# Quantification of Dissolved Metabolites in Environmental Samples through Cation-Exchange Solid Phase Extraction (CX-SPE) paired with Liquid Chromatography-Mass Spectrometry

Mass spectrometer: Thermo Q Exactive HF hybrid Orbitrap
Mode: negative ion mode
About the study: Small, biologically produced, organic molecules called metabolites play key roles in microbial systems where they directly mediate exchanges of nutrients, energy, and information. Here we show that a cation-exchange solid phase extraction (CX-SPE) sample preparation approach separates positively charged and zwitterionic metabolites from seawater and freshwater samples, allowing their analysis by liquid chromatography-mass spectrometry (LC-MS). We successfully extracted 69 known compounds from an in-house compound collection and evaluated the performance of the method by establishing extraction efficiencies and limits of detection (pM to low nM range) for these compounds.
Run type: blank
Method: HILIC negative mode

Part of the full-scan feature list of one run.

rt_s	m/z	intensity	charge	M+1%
1260	188.046	3.5e4	-	-
1261	134.071	1.6e5	-	-
1261	244.906	9.3e4	-	-
1261	148.062	7.2e4	-	-
1261	229.084	7.2e4	-	-
1261	119.035	5.8e4	-	-
1261	160.070	5.1e4	-	-
1261	103.029	4.7e4	-	-
1261	242.176	4.5e4	-	-
1261	149.071	3.9e4	-	-
1261	195.067	3.5e4	-	-
1262	137.940	1.8e5	-	-
1262	173.083	1.7e5	-	-
1262	161.083	1.4e5	-	-
1262	191.093	1.2e5	-	-
1262	117.045	8.5e4	-	-
1262	129.091	7.6e4	-	-
1262	155.036	7.5e4	-	-
1262	95.060	6.9e4	-	-
1262	135.038	6.5e4	-	-
1262	119.048	5.8e4	-	-
1262	92.013	5.4e4	-	-
1262	122.024	5.2e4	-	-
1262	122.054	5.2e4	-	-
1262	224.094	5.2e4	-	-
1263	92.049	1.9e5	-	-
1263	146.054	9.9e4	-	-
1263	155.045	7.2e4	-	-
1263	174.954	7.1e4	-	-
1263	187.081	4.4e4	-	-
1263	231.100	4.1e4	-	-
1263	207.052	3.9e4	-	-
1263	542.799	3.7e4	-	-
1264	178.062	2.0e5	-	-
1264	176.057	8.1e4	-	-
1264	109.941	7.8e4	-	-
1264	168.077	6.9e4	-	-
1264	167.046	5.6e4	-	-
1264	93.028	4.7e4	-	-
1264	163.070	3.8e4	-	-
1265	172.051	1.1e5	-	-
1265	139.006	8.3e4	-	-
1265	164.065	7.6e4	-	-
1265	182.057	7.3e4	-	-
1265	257.116	4.5e4	-	-
1265	256.085	4.3e4	-	-
1265	204.078	3.8e4	-	-
1266	61.115	1.8e5	-	-
1266	184.062	1.4e5	-	-
1266	156.056	1.2e5	-	-
1266	145.040	4.5e4	-	-
1266	365.869	3.6e4	-	-
1266	202.062	3.5e4	-	-
1267	110.037	3.7e4	-	-
1267	142.061	3.6e4	-	-
1268	101.035	1.0e5	-	-
1268	116.034	6.7e4	-	-
1268	138.940	3.5e4	-	-
1269	114.935	8.4e4	-	-
1269	79.956	4.3e4	-	-
1269	215.010	4.2e4	-	-
1270	328.880	5.1e4	-	-
1271	220.084	7.1e4	-	-
1271	125.899	6.4e4	-	-
1272	207.088	7.6e4	-	-
1272	84.044	5.5e4	-	-
1272	66.017	5.0e4	-	-
1272	108.027	3.9e4	-	-
1272	179.093	3.6e4	-	-
1272	74.961	3.4e4	-	-
1273	61.017	1.3e5	-	-
1273	61.027	8.6e4	-	-
1273	197.083	5.6e4	-	-
1273	231.089	5.0e4	-	-
1273	174.042	4.7e4	-	-
1273	61.004	4.7e4	-	-
1273	222.078	3.5e4	-	-
1273	157.086	3.4e4	-	-
1274	212.131	6.1e4	-	-
1275	101.023	1.0e5	-	-
1275	208.934	8.5e4	-	-
1275	124.059	3.7e4	-	-
1276	115.039	1.1e5	-	-
1276	180.077	8.8e4	-	-
1276	178.073	5.8e4	-	-
1276	96.987	5.7e4	-	-
1276	253.085	4.9e4	-	-
1276	190.081	4.0e4	-	-
1276	258.921	3.5e4	-	-
1277	123.901	1.4e5	-	-
1277	156.943	9.8e4	-	-
1277	258.100	4.7e4	-	-
1277	233.104	3.8e4	-	-
1277	217.084	3.7e4	-	-
1277	154.025	3.5e4	-	-
1277	282.112	3.4e4	-	-
1278	214.081	1.7e5	-	-
1278	310.878	7.8e4	-	-
1278	118.008	5.8e4	-	-
1279	370.864	7.4e4	-	-
1279	78.958	4.1e4	-	-
1281	166.957	2.1e5	-	-
1281	347.886	5.3e4	-	-
1282	120.971	5.9e4	-	-
1282	69.016	3.6e4	-	-
1284	113.035	2.5e5	-	-
1284	150.030	2.0e5	-	-
1284	139.050	1.9e5	-	-
1284	98.035	1.8e5	-	-
1284	127.050	1.8e5	-	-
1284	137.046	1.1e5	-	-
1284	142.040	1.1e5	-	-
1284	168.041	7.8e4	-	-
1284	112.051	7.5e4	-	-
1284	125.071	6.4e4	-	-
1284	246.100	6.1e4	-	-
1284	189.041	5.7e4	-	-
1284	125.899	5.6e4	-	-
1284	186.067	4.9e4	-	-
1284	176.065	4.8e4	-	-
1284	195.088	3.9e4	-	-
1284	231.100	3.8e4	-	-
1285	133.040	2.6e5	-	-
1285	100.039	1.9e5	-	-
1285	164.082	1.3e5	-	-
1285	165.078	1.3e5	-	-
1285	131.043	4.6e4	-	-
1286	114.019	2.1e5	-	-
1286	147.019	9.4e4	-	-
1286	172.970	7.3e4	-	-
1286	181.051	4.4e4	-	-
1286	254.105	4.3e4	-	-
1286	280.873	3.4e4	-	-
1287	116.024	2.7e5	-	-
1287	205.073	1.5e5	-	-
1287	179.057	1.3e5	-	-
1287	154.061	1.3e5	-	-
1287	99.055	1.1e5	-	-
1287	212.134	5.2e4	-	-
1287	227.069	4.6e4	-	-
1287	186.042	4.1e4	-	-
1287	107.060	3.6e4	-	-
1287	179.093	3.5e4	-	-
1288	101.060	1.6e5	-	-
1288	115.075	1.5e5	-	-
1288	200.094	1.2e5	-	-
1288	114.935	8.9e4	-	-
1288	212.017	6.3e4	-	-
1288	116.933	4.7e4	-	-
1288	110.071	3.9e4	-	-
1288	346.872	3.8e4	-	-
1288	108.027	3.8e4	-	-
1288	134.054	3.8e4	-	-
1288	365.869	3.7e4	-	-
1289	144.975	1.6e5	-	-
1289	61.027	8.0e4	-	-
1289	262.908	7.7e4	-	-
1289	227.165	6.0e4	-	-
1289	108.032	5.8e4	-	-
1290	123.038	6.2e4	-	-
1290	61.036	5.9e4	-	-
1290	137.071	5.4e4	-	-
1290	155.946	4.8e4	-	-
1290	207.052	3.7e4	-	-
